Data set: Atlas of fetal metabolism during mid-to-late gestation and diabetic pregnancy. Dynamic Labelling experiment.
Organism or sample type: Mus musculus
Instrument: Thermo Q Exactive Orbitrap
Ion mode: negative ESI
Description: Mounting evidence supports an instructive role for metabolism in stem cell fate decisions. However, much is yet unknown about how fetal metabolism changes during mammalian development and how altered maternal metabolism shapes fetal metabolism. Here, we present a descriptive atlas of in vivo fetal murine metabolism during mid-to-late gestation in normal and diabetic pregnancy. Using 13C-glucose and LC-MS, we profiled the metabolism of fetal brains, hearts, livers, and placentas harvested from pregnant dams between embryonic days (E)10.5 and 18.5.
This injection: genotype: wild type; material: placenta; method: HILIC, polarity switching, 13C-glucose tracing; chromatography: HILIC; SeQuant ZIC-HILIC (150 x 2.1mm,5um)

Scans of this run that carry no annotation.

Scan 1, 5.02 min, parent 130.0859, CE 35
130.0859 (100), 116.9894 (1), 104.9715 (1), 97.8652 (1), 88.0392 (1), 68.0209 (1), 65.0131 (1)

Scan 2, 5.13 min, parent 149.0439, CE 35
136.0148 (38), 126.0300 (13), 121.0281 (20), 108.0188 (100), 93.0331 (17), 91.0174 (19), 79.9234 (9)

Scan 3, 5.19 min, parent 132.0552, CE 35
121.8849 (9), 115.9193 (100), 106.0398 (11), 92.0245 (9), 54.0084 (7)

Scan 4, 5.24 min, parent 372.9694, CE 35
266.9803 (14), 216.9639 (36), 198.9532 (100), 180.9427 (9), 129.0179 (81), 111.0074 (10), 85.0281 (18), 83.0123 (4), 67.0174 (4), 57.0332 (9)

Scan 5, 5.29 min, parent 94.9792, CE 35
94.9792 (61), 76.9686 (100)

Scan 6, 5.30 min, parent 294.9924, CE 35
232.9922 (61), 189.0011 (6), 188.9851 (40), 155.0142 (98), 144.9946 (18), 138.9861 (98), 129.0180 (24), 120.9754 (43), 111.0073 (100), 83.0123 (19)

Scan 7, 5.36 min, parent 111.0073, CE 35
109.0314 (9), 94.9789 (9), 85.0279 (15), 68.9943 (100)

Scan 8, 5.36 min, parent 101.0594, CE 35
73.0280 (87), 71.6273 (76), 64.3153 (62), 63.7806 (73), 59.0124 (100), 57.0331 (70)

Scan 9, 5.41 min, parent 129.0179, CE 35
100.9131 (28), 92.9106 (27), 87.9900 (24), 87.0437 (100), 71.0124 (29)

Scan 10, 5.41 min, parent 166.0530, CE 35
166.0531 (100), 80.9637 (3), 79.9559 (36)

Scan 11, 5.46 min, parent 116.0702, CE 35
116.0703 (100), 115.9198 (1)

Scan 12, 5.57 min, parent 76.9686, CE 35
76.9686 (100), 59.9659 (1)

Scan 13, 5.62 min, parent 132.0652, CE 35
115.9192 (100), 109.6846 (13), 97.5931 (12), 83.3088 (12), 69.4777 (11), 67.7841 (13), 66.0082 (11), 59.0123 (13), 52.8656 (10), 52.4919 (10)

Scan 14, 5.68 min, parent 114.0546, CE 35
114.0546 (100), 86.0233 (1), 66.0334 (1)

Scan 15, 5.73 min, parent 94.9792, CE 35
94.9792 (60), 76.9686 (100)

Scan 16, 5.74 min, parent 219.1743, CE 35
219.1745 (100), 219.1155 (1), 219.0130 (1)

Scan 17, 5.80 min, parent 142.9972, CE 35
127.0493 (19), 118.0398 (19), 115.0023 (33), 103.0496 (19), 101.0705 (34), 101.0594 (100), 99.0799 (24), 87.0073 (36), 83.0488 (29), 71.0124 (71)

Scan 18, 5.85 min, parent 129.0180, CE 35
129.0177 (11), 99.0072 (8), 85.0281 (40), 83.0124 (6), 71.0125 (6), 68.9943 (50), 67.0175 (100), 58.9925 (47), 57.0332 (23)

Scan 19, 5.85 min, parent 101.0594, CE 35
80.9474 (43), 73.0283 (62), 59.0125 (100), 57.0331 (68)

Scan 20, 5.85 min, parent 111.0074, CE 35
108.1265 (9), 85.0278 (22), 82.1012 (10), 69.0331 (10), 68.9942 (100), 50.9330 (8)

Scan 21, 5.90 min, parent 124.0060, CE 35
124.0062 (100), 79.9559 (47), 60.9113 (5)

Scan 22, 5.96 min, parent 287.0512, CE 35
111.0186 (100)

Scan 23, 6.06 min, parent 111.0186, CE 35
111.0186 (100), 83.0124 (14), 69.2461 (1)

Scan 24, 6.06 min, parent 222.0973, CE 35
130.0495 (8), 101.0231 (37), 87.0073 (6), 83.0126 (4), 73.0280 (39), 71.0125 (12), 60.9917 (100), 59.9838 (8), 59.0125 (9), 57.0332 (6)

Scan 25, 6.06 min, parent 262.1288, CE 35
146.0807 (14), 101.0230 (100), 83.0123 (7), 73.0281 (13), 71.0124 (18), 59.0124 (7), 57.0332 (5)

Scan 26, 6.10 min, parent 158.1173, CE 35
158.1174 (100), 128.0704 (1), 99.0440 (1)

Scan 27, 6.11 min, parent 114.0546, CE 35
114.0546 (100), 86.0233 (1), 70.0284 (1), 66.0335 (2)

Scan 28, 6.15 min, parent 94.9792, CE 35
94.9792 (50), 76.9686 (100)

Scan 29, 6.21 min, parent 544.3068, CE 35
101.0230 (100), 73.0280 (13), 71.0124 (8), 60.9917 (21)

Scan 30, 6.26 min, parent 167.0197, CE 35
167.0198 (100), 124.0139 (63), 96.0190 (8), 69.0081 (3)
